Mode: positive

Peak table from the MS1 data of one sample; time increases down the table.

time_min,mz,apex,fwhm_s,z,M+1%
17.56,182.196,5.4e1,8,-,-
17.56,536.510,4.7e1,6,-,-
17.56,588.539,4.4e1,7,-,-
17.56,539.525,3.9e1,4,-,-
17.56,643.596,3.8e1,2,-,-
17.56,508.477,3.4e1,6,-,-
17.56,759.641,3.1e1,4,-,-
17.56,685.426,2.0e1,4,-,-
17.56,481.452,1.3e1,5,-,-
17.56,261.132,1.3e1,7,-,-
17.56,591.564,5.3e1,11,-,-
17.56,658.624,5.1e1,9,-,-
17.56,647.623,4.9e1,11,-,-
17.56,668.616,4.5e1,4,-,-
17.56,716.697,3.9e1,8,-,-
17.56,627.558,3.4e1,7,-,-
17.56,598.615,3.4e1,6,-,-
17.56,510.492,3.1e1,7,-,-
17.56,509.488,2.6e1,5,-,-
17.56,570.483,2.5e1,3,-,-
17.56,507.470,2.3e1,8,-,-
17.56,544.481,2.3e1,4,-,-
17.56,484.485,2.1e1,3,-,-
17.56,402.287,1.3e1,4,-,-
17.57,649.629,5.1e1,8,-,-
17.57,357.262,4.5e1,31,-,-
17.57,542.557,3.8e1,5,-,-
17.57,736.698,3.7e1,6,-,-
17.57,695.648,3.6e1,5,-,-
17.57,960.579,3.1e1,4,-,-
17.57,273.170,2.6e1,14,-,-
17.58,102.129,4.5e1,9,-,-
17.58,696.663,4.1e1,4,-,-
17.58,546.501,3.3e1,4,-,-
17.58,112.089,2.3e1,5,-,-
17.58,506.475,1.8e1,5,-,-
17.59,694.676,5.5e1,8,-,-
17.59,581.582,4.8e1,5,-,-
17.59,413.269,4.5e1,5,-,-
17.59,707.660,4.5e1,4,-,-
17.59,686.650,3.9e1,3,-,-
17.59,217.109,3.1e1,16,-,-
17.60,602.562,4.6e1,4,-,-
17.60,573.506,3.9e1,6,-,-
17.60,129.991,3.4e1,17,-,-
17.60,570.595,3.3e1,20,-,-
17.60,549.504,3.2e1,3,-,-
17.60,532.479,3.0e1,8,-,-
17.60,371.277,2.5e1,3,-,-
17.60,782.725,2.0e1,3,-,-
17.60,466.428,1.7e1,4,-,-
17.60,124.087,1.6e1,3,-,-
17.61,401.295,4.1e1,5,-,-
17.61,571.488,2.9e1,5,-,-
17.61,575.395,2.2e1,3,-,-
17.61,533.353,1.6e1,4,-,-
17.61,135.005,1.5e1,6,-,-
17.61,631.592,5.1e1,6,-,-
17.61,265.964,4.9e1,8,-,-
17.61,560.522,4.3e1,4,-,-
17.61,717.711,2.2e1,4,-,-
17.61,739.691,1.9e1,4,-,-
17.61,743.710,1.8e1,5,-,-
17.61,478.437,1.4e1,4,-,-
17.62,700.653,5.2e1,7,-,-
17.62,710.672,4.6e1,12,-,-
17.62,760.723,3.5e1,4,-,-
17.62,357.267,3.2e1,8,-,-
17.62,445.316,3.2e1,16,-,-
17.62,385.302,3.1e1,5,-,-
17.62,547.497,3.1e1,9,-,-
17.63,550.537,5.0e1,2,-,-
17.63,563.524,4.6e1,4,-,-
17.63,642.603,4.4e1,7,-,-
17.63,629.581,4.2e1,12,-,-
17.63,687.629,3.8e1,4,-,-
17.63,960.571,3.5e1,10,-,-
17.63,748.717,2.8e1,4,-,-
17.63,765.538,2.4e1,5,-,-
17.63,528.540,2.3e1,6,-,-
17.63,366.319,1.9e1,2,-,-
17.63,633.465,1.2e1,4,-,-
17.64,540.544,5.0e1,6,-,-
17.64,730.688,4.2e1,7,-,-
17.64,732.706,4.1e1,8,-,-
17.64,684.638,3.6e1,3,-,-
17.64,711.664,3.0e1,6,-,-
17.64,508.476,2.5e1,4,-,-
17.64,597.495,2.2e1,3,-,-
17.64,747.755,1.8e1,3,-,-
17.65,670.613,5.5e1,14,-,-
17.65,158.968,4.8e1,5,-,-
17.65,572.508,3.6e1,10,-,-
17.65,558.495,2.8e1,4,-,-
17.65,729.690,2.0e1,5,-,-
17.66,549.514,5.0e1,10,-,-
17.66,627.571,4.9e1,7,-,-
17.66,655.601,4.4e1,4,-,-
17.66,625.664,2.5e1,5,-,-
17.66,511.510,1.9e1,4,-,-
17.66,394.350,1.6e1,5,-,-
17.67,614.554,5.2e1,8,-,-
17.67,641.574,4.4e1,9,-,-
17.67,545.482,3.3e1,6,-,-
17.67,542.550,3.0e1,5,-,-
17.67,380.340,1.6e1,5,-,-
17.67,270.988,1.2e1,4,-,-
17.67,690.659,5.5e1,5,-,-
17.67,652.657,5.3e1,4,-,-
17.67,736.711,4.3e1,5,-,-
17.67,724.677,4.3e1,5,-,-
17.67,522.495,4.3e1,4,-,-
17.67,520.478,3.3e1,4,-,-
17.67,539.522,3.2e1,4,-,-
17.67,523.497,2.8e1,12,-,-
17.67,505.435,2.1e1,5,-,-
17.68,718.695,4.8e1,4,-,-
17.68,575.530,4.4e1,9,-,-
17.68,677.628,4.4e1,3,-,-
17.68,535.499,4.3e1,18,-,-
17.68,533.481,3.6e1,5,-,-
17.68,559.494,3.5e1,10,-,-
17.68,510.504,3.0e1,3,-,-
17.68,719.532,2.5e1,7,-,-
17.68,583.592,2.4e1,4,-,-
17.68,702.565,2.2e1,4,-,-
17.69,548.515,5.2e1,24,-,-
17.69,574.525,4.8e1,6,-,-
17.69,601.547,4.7e1,8,-,-
17.69,700.664,4.6e1,8,-,-
17.69,584.594,3.7e1,5,-,-
17.69,699.646,3.1e1,4,-,-
17.69,611.630,3.0e1,4,-,-
17.69,480.452,1.7e1,6,-,-
17.69,281.938,1.5e1,5,-,-
17.70,595.593,5.4e1,15,-,-
17.70,699.628,3.4e1,4,-,-
17.70,598.613,2.8e1,5,-,-
17.70,583.608,2.6e1,8,-,-
17.70,515.416,1.9e1,4,-,-
17.70,341.269,1.7e1,9,-,-
17.71,551.532,5.4e1,10,-,-
17.71,629.575,4.6e1,3,-,-
17.71,751.517,3.6e1,6,-,-
17.71,557.482,3.4e1,6,-,-
17.71,496.474,3.2e1,7,-,-
17.71,519.465,2.5e1,8,-,-
17.71,544.486,2.3e1,6,-,-
17.71,893.468,1.6e1,4,-,-
17.71,136.027,1.1e1,3,-,-
17.72,588.542,5.5e1,7,-,-
17.72,615.555,5.2e1,15,-,-
17.72,687.646,4.7e1,4,-,-
17.72,600.541,4.4e1,30,-,-
17.72,728.669,3.6e1,5,-,-
17.72,655.587,3.4e1,5,-,-
17.72,511.505,2.6e1,6,-,-
17.72,667.698,2.4e1,5,-,-
17.72,740.687,2.3e1,7,-,-
17.72,541.449,1.8e1,10,-,-
17.72,834.599,1.0e1,5,-,-
17.72,522.504,4.8e1,3,-,-
17.72,671.606,3.8e1,8,-,-
17.72,745.701,2.6e1,3,-,-
17.72,765.540,2.5e1,7,-,-
17.72,371.274,2.3e1,6,-,-
17.72,708.495,1.7e1,4,-,-
17.72,527.447,1.5e1,4,-,-
17.73,656.596,5.2e1,5,-,-
17.73,663.657,4.8e1,16,-,-
17.73,546.496,3.6e1,5,-,-
17.73,718.712,3.5e1,3,-,-
17.73,599.523,3.5e1,8,-,-
17.73,547.483,3.3e1,10,-,-
17.73,763.534,2.9e1,6,-,-
17.73,584.617,2.7e1,3,-,-
17.73,705.710,2.7e1,4,-,-
17.73,500.510,1.8e1,3,-,-
17.73,710.481,1.6e1,4,-,-
17.73,752.531,1.5e1,2,-,-
17.74,567.559,4.6e1,7,-,-
17.74,553.545,4.3e1,8,-,-
17.74,508.473,3.2e1,4,-,-
17.74,556.573,2.9e1,7,-,-
17.74,750.528,2.8e1,4,-,-
17.74,506.470,2.8e1,9,-,-
17.74,685.437,2.2e1,4,-,-
17.74,529.447,2.0e1,4,-,-
17.74,504.455,1.9e1,4,-,-
17.74,495.468,1.7e1,6,-,-
17.74,483.458,1.7e1,3,-,-
17.74,499.392,1.7e1,7,-,-
17.75,574.532,4.8e1,4,-,-
17.75,686.653,4.5e1,3,-,-
17.75,628.583,3.8e1,5,-,-
17.75,560.513,3.6e1,5,-,-
17.75,537.511,3.5e1,9,-,-
17.75,399.309,2.0e1,4,-,-
17.76,697.628,3.6e1,4,-,-
17.76,571.482,3.3e1,5,-,-
17.76,583.597,2.8e1,4,-,-
17.76,683.623,2.8e1,4,-,-
17.76,759.683,2.5e1,4,-,-
17.76,478.435,1.5e1,3,-,-
17.76,106.087,1.3e1,4,-,-
17.77,524.512,4.8e1,10,-,-
17.77,549.506,4.8e1,5,-,-
17.77,561.509,3.9e1,9,-,-
17.77,558.497,2.9e1,3,-,-
17.78,656.609,4.9e1,11,-,-
17.78,563.534,4.9e1,4,-,-
17.78,614.540,4.8e1,4,-,-
17.78,526.532,4.7e1,7,-,-
17.78,573.503,4.3e1,2,-,-
17.78,559.488,3.3e1,3,-,-
17.78,507.463,3.0e1,7,-,-
17.78,429.323,2.9e1,6,-,-
17.78,598.525,2.9e1,3,-,-
17.78,528.419,2.6e1,5,-,-
17.79,684.626,4.6e1,8,-,-
17.79,700.679,3.2e1,5,-,-
17.82,103.508,4.1e1,2,-,-
17.82,109.967,4.1e1,2,-,-
17.83,285.888,2.4e1,3,-,-
17.83,358.814,5.3e1,3,-,-
17.83,420.787,3.5e1,3,-,-
17.83,139.928,3.3e1,3,-,-
17.83,475.729,3.1e1,5,-,-
17.83,240.889,3.0e1,5,-,-
17.84,125.966,4.4e1,3,-,-
17.84,159.968,4.3e1,3,-,-
17.84,158.004,4.3e1,5,-,-
17.84,153.987,3.5e1,4,-,-
17.85,130.010,2.9e1,4,-,-
17.85,147.971,2.6e1,3,-,-
17.85,102.015,1.1e1,3,-,-
17.86,458.742,2.8e1,3,-,-
17.86,426.756,1.8e1,5,-,-
17.86,423.774,1.5e1,3,-,-
17.87,259.893,4.7e1,3,-,-
17.87,370.833,4.6e1,5,-,-
17.87,425.759,3.9e1,2,-,-
17.87,429.735,2.4e1,4,-,-
17.87,139.473,1.7e1,3,-,-
17.87,339.820,1.4e1,5,-,-
17.88,341.812,5.5e1,4,-,-
17.88,353.836,4.8e1,3,-,-
17.88,286.887,4.4e1,3,-,-
17.88,217.867,2.6e1,5,-,-
17.88,280.915,2.0e1,3,-,-
17.88,587.658,1.0e1,7,-,-
17.89,133.934,4.2e1,2,-,-
17.89,354.835,4.1e1,4,-,-
17.89,312.811,2.3e1,3,-,-
17.89,300.892,2.2e1,3,-,-
17.91,358.815,4.1e1,4,-,-
17.91,158.009,2.5e1,6,-,-
17.91,163.994,2.3e1,8,-,-
17.91,311.859,1.3e1,4,-,-
17.91,291.869,1.2e1,3,-,-
17.92,137.967,1.8e1,5,-,-
17.92,404.798,1.6e1,3,-,-
17.92,195.997,1.6e1,3,-,-
17.92,109.973,1.1e1,2,-,-
17.92,122.972,1.0e1,3,-,-
17.94,420.795,2.0e1,4,-,-
17.94,398.769,1.9e1,5,-,-
17.94,454.782,1.7e1,6,-,-
17.94,117.965,1.5e1,5,-,-
17.94,156.971,5.0e1,4,-,-
17.94,451.788,1.4e1,5,-,-
17.94,463.711,1.0e1,5,-,-
17.95,304.895,4.4e1,10,-,-
17.95,512.828,3.8e1,8,-,-
17.95,110.520,3.8e1,8,-,-
17.95,184.992,2.9e1,8,-,-
17.95,409.786,1.5e1,9,-,-
17.95,537.729,1.0e1,3,-,-
17.95,125.474,1.0e1,5,-,-
17.96,126.962,2.7e1,4,-,-
17.97,199.991,3.6e1,4,-,-
17.97,109.022,2.2e1,5,-,-
17.97,125.471,1.2e1,5,-,-
17.98,363.791,5.4e1,4,-,-
17.98,262.866,2.8e1,6,-,-
17.98,217.867,1.4e1,3,-,-
17.98,136.465,1.3e1,6,-,-
17.98,148.469,1.3e1,5,-,-
17.98,239.895,1.0e1,5,-,-
17.99,144.988,3.2e1,4,-,-
17.99,140.961,2.7e1,14,-,-
17.99,176.977,1.8e1,8,-,-
17.99,136.462,1.4e1,10,-,-
17.99,206.437,1.1e1,7,-,-
17.99,204.968,1.1e1,5,-,-
17.99,174.953,9.6e0,2,-,-
18.00,102.011,1.4e1,6,-,-
18.00,642.645,1.1e1,6,-,-
18.00,129.955,1.8e1,4,-,-
18.00,138.998,1.7e1,7,-,-
18.00,208.417,1.3e1,4,-,-
18.00,185.927,1.1e1,3,-,-
18.00,375.799,1.1e1,4,-,-
18.01,288.892,2.1e1,6,-,-
18.01,525.719,1.2e1,7,-,-
18.02,293.870,1.5e1,3,-,-
18.03,494.817,2.1e1,6,-,-
18.03,129.960,1.8e1,12,-,-
18.03,302.896,1.1e1,4,-,-
18.03,143.045,1.0e1,5,-,-
18.04,238.370,1.5e1,5,-,-
18.05,117.938,2.9e1,25,-,-
18.05,183.989,2.4e1,10,-,-
18.05,264.883,1.1e1,4,-,-
18.06,149.954,2.7e1,4,-,-
18.06,131.976,2.2e1,7,-,-
18.06,291.868,1.2e1,6,-,-
18.07,259.896,5.0e1,7,-,-
18.07,238.379,1.7e1,3,-,-
18.07,108.962,1.0e1,10,-,-
18.08,217.863,1.8e1,7,-,-
18.08,146.977,1.3e1,5,-,-
18.09,100.512,1.2e1,4,-,-
18.10,115.968,4.3e1,16,-,-
18.10,285.891,1.7e1,13,-,-
18.10,236.946,1.1e1,4,-,-
18.10,242.889,1.0e1,5,-,-
18.11,454.795,1.0e1,3,-,-
18.11,131.973,2.0e1,9,-,-
18.11,512.821,2.0e1,4,-,-
18.11,300.899,1.3e1,6,-,-
18.11,200.995,1.0e1,6,-,-
18.12,263.868,4.6e1,2,-,-
18.12,238.376,1.2e1,4,-,-
18.12,245.866,1.2e1,6,-,-
18.14,244.871,2.7e1,9,-,-
18.16,318.798,4.5e1,16,-,-
18.16,235.878,1.5e1,5,-,-
18.16,193.926,1.6e1,4,-,-
18.16,158.002,1.4e1,7,-,-
18.17,291.863,1.4e1,6,-,-
18.17,481.733,1.4e1,5,-,-
18.17,125.472,1.0e1,5,-,-
18.18,304.895,3.3e1,7,-,-
18.18,110.520,1.0e1,7,-,-
18.19,276.900,2.9e1,11,-,-
18.19,241.893,2.3e1,5,-,-
18.20,169.983,1.7e1,4,-,-
18.22,410.780,1.1e1,4,-,-
18.22,247.863,1.7e1,7,-,-
18.22,171.996,1.5e1,6,-,-
18.22,248.866,1.5e1,5,-,-
18.22,481.728,1.2e1,4,-,-
18.22,124.963,9.3e0,3,-,-
18.23,305.900,1.9e1,4,-,-
18.23,108.966,1.1e1,12,-,-
18.24,143.965,4.7e1,30,-,-
18.25,217.863,1.7e1,4,-,-
18.27,509.726,1.7e1,3,-,-
18.27,406.799,1.2e1,5,-,-
18.27,408.786,5.4e1,12,-,-
18.27,112.962,2.8e1,4,-,-
18.27,241.890,2.2e1,6,-,-
18.27,131.977,1.4e1,6,-,-
18.28,512.822,1.1e1,3,-,-
18.29,158.004,1.7e1,8,-,-
18.29,193.933,1.4e1,4,-,-
18.30,263.871,3.1e1,11,-,-
18.30,169.981,1.1e1,2,-,-
18.31,145.935,3.4e1,7,-,-
18.31,261.876,9.1e0,7,-,-
18.32,139.967,5.4e1,11,-,-
18.32,154.969,2.2e1,7,-,-
18.32,126.974,1.2e1,5,-,-
18.32,141.001,1.1e1,10,-,-
18.33,235.874,1.7e1,2,-,-
18.33,144.981,1.1e1,6,-,-
18.34,163.945,1.1e1,8,-,-
18.35,149.959,1.4e1,7,-,-
18.36,135.948,1.5e1,5,-,-
18.38,137.967,1.0e1,5,-,-
18.38,182.984,5.4e1,5,-,-
18.38,112.961,2.1e1,4,-,-
18.39,287.897,2.6e1,6,-,-
18.39,276.899,1.5e1,9,-,-
18.39,139.027,1.0e1,3,-,-
18.40,117.936,3.2e1,9,-,-
18.40,287.888,2.9e1,4,-,-
18.40,158.008,1.4e1,8,-,-
18.41,111.972,3.0e1,6,-,-
18.41,241.893,2.0e1,12,-,-
18.41,248.863,1.0e1,6,-,-
18.44,171.995,1.1e1,5,-,-
18.44,244.878,1.0e1,4,-,-
18.45,258.894,5.3e1,7,-,-
18.46,117.938,3.0e1,4,-,-
18.46,146.940,2.2e1,8,-,-
18.48,182.981,3.7e1,5,-,-
18.49,158.002,1.3e1,4,-,-
18.49,262.860,1.2e1,15,-,-
